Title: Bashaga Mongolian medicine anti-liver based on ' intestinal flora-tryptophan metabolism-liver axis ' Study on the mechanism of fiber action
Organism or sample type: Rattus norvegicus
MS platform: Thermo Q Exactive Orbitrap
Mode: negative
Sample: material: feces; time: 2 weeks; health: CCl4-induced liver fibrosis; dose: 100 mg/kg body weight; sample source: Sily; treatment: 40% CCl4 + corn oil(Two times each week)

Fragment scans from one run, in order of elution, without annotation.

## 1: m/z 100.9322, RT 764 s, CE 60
99.9243 ... 999
100.9245 ... 77
100.9321 ... 78
100.9594 ... 72

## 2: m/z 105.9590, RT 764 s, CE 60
51.9532 ... 9
64.0050 ... 17
65.0129 ... 62
78.0401 ... 10
105.9590 ... 999

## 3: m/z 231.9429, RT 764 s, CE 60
61.9869 ... 999

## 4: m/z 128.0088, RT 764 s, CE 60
58.2208 ... 670
58.7748 ... 748
65.5799 ... 788
69.7504 ... 926
76.0521 ... 870
87.6056 ... 894
109.5557 ... 931
115.3369 ... 843
119.4749 ... 999

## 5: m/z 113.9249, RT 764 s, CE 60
75.5388 ... 10
83.3616 ... 10
97.9298 ... 999
113.9248 ... 257

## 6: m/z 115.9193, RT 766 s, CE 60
99.9243 ... 999
100.9244 ... 81
115.9193 ... 116

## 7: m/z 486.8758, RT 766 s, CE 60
132.9870 ... 856
194.1300 ... 881
399.1876 ... 999
439.3173 ... 895

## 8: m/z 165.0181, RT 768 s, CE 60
61.9866 ... 91
66.0083 ... 999
89.9240 ... 219
119.8804 ... 113

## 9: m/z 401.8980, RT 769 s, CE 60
61.9869 ... 999
349.9778 ... 11
375.0007 ... 11

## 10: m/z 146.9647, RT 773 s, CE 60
61.9869 ... 999

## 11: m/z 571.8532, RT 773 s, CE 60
112.0988 ... 638
126.1183 ... 626
281.0164 ... 814
366.3107 ... 903
521.1360 ... 999

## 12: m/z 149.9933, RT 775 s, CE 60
55.7398 ... 408
57.0859 ... 447
61.9868 ... 999
63.9911 ... 579
66.7627 ... 493
92.3412 ... 729
94.2382 ... 511
125.4105 ... 492
146.2056 ... 546

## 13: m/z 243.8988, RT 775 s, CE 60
61.9869 ... 999
89.9243 ... 33
119.9223 ... 24

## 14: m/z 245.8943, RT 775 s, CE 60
61.9869 ... 999
63.9910 ... 14
91.9196 ... 15

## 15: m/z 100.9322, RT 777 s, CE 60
99.9243 ... 999
100.9245 ... 84
100.9321 ... 85
100.9594 ... 120

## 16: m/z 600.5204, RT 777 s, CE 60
51.3701 ... 476
60.3538 ... 396
64.3741 ... 494
83.7757 ... 482
88.6233 ... 556
92.3410 ... 999
143.5306 ... 552
217.2088 ... 527
336.5415 ... 709
359.4218 ... 712

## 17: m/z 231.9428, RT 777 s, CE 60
61.9869 ... 999
92.3430 ... 11

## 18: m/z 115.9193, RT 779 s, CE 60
99.9243 ... 999
100.9244 ... 85
115.9192 ... 124

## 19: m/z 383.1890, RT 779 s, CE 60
61.9868 ... 227
87.9562 ... 90
99.9243 ... 939
116.9271 ... 999
211.1385 ... 113
312.8859 ... 100
360.7370 ... 112

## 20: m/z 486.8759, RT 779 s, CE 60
80.5812 ... 226
92.3411 ... 999
116.7007 ... 226
157.4090 ... 260
194.0782 ... 225
